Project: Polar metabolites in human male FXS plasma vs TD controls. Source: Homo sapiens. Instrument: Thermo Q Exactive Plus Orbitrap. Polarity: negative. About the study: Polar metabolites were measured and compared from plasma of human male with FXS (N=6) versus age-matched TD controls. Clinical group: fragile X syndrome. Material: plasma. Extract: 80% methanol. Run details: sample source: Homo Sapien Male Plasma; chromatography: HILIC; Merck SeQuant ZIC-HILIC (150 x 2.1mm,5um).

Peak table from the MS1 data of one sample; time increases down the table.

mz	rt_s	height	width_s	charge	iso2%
136.042	528	1.6e5	10	-	-
288.055	528	7.8e4	12	-	-
607.133	528	5.0e5	13	1	-
291.047	528	7.3e4	5	-	-
685.033	528	7.1e4	7	-	-
631.091	529	4.3e5	7	1	-
136.050	529	4.1e5	11	-	-
271.052	529	2.1e5	11	-	-
78.760	529	2.1e5	17	-	-
185.082	529	1.3e5	11	-	-
228.089	529	1.2e5	6	-	-
351.997	529	1.1e5	9	-	-
240.089	529	9.5e4	5	-	-
78.973	529	8.3e4	7	-	-
223.073	529	8.2e4	10	-	-
224.094	529	7.3e4	5	-	-
227.104	529	6.5e4	5	-	-
356.992	530	4.9e5	13	-	-
255.100	530	9.7e4	9	-	-
229.084	530	7.5e4	7	-	-
88.039	531	5.3e5	19	-	-
173.998	531	8.2e4	9	-	-
315.061	531	6.3e5	15	-	-
315.072	531	1.5e5	11	-	-
355.034	531	8.3e4	12	-	-
173.082	532	2.2e5	17	-	-
122.023	532	1.9e5	13	-	-
225.089	532	1.8e5	6	-	-
124.006	532	1.8e5	16	-	-
139.006	532	1.7e5	6	-	-
94.976	532	1.7e5	10	-	-
315.077	532	1.2e5	10	-	-
132.038	532	8.2e4	11	-	-
230.068	532	8.1e4	5	-	-
315.057	532	6.6e5	13	-	-
315.066	532	2.7e5	13	-	-
314.861	534	1.6e5	13	-	-
315.100	534	1.0e5	6	-	-
102.018	534	7.7e4	7	-	-
154.959	534	7.2e4	6	-	-
154.946	535	5.4e5	9	-	-
173.008	535	2.8e5	9	-	-
678.039	535	6.7e4	10	-	-
91.029	536	5.8e5	6	-	-
344.005	536	4.7e5	26	-	-
108.019	536	3.4e5	4	-	-
136.043	536	1.7e5	10	-	-
315.094	536	1.2e5	3	-	-
126.055	536	8.1e4	16	-	-
155.045	536	7.3e4	10	-	-
392.131	536	6.5e4	7	-	-
348.997	537	3.8e5	11	1	16
265.148	537	2.7e5	22	1	-
300.005	537	2.3e5	13	1	-
312.172	537	1.7e5	17	-	-
333.047	537	7.2e4	13	-	-
297.153	538	3.6e5	17	1	8
139.006	538	2.6e5	6	-	-
74.992	538	1.9e5	7	-	-
173.496	538	1.7e5	10	-	-
316.115	538	1.1e5	11	-	-
171.006	538	8.7e4	10	-	-
136.990	538	6.5e4	7	-	-
339.200	538	3.7e5	17	1	-
190.017	539	3.9e5	9	-	-
137.939	539	2.4e5	10	-	-
426.023	539	1.1e5	11	-	-
120.019	539	9.9e4	6	-	-
238.108	539	7.7e4	18	-	-
251.105	539	7.6e4	5	-	-
164.071	539	6.6e4	9	-	-
170.996	541	4.4e5	123	-	-
175.024	541	1.6e5	12	-	-
274.003	542	7.6e5	10	1	5
257.103	542	3.1e5	10	1	-
353.060	542	2.9e5	10	1	9
103.998	542	1.0e5	79	-	-
203.067	542	9.6e4	10	-	-
290.100	542	8.4e4	46	-	-
113.023	544	6.9e5	16	-	-
187.062	544	4.0e5	7	-	-
119.024	544	3.4e5	7	-	-
177.077	544	3.4e5	6	-	-
133.040	544	3.1e5	6	-	-
214.073	544	2.6e5	14	-	-
89.013	544	2.3e5	6	-	-
135.055	544	2.1e5	13	-	-
183.067	544	2.0e5	6	-	-
209.934	544	1.9e5	9	-	-
203.093	544	1.5e5	4	-	-
169.051	544	1.4e5	6	-	-
217.029	544	1.3e5	9	-	-
177.040	544	1.3e5	39	-	-
176.057	544	1.3e5	14	-	-
229.084	544	1.2e5	6	-	-
242.104	544	1.2e5	7	-	-
164.082	544	1.0e5	7	-	-
226.073	544	9.6e4	11	-	-
244.084	544	8.4e4	10	-	-
186.041	544	8.2e4	6	-	-
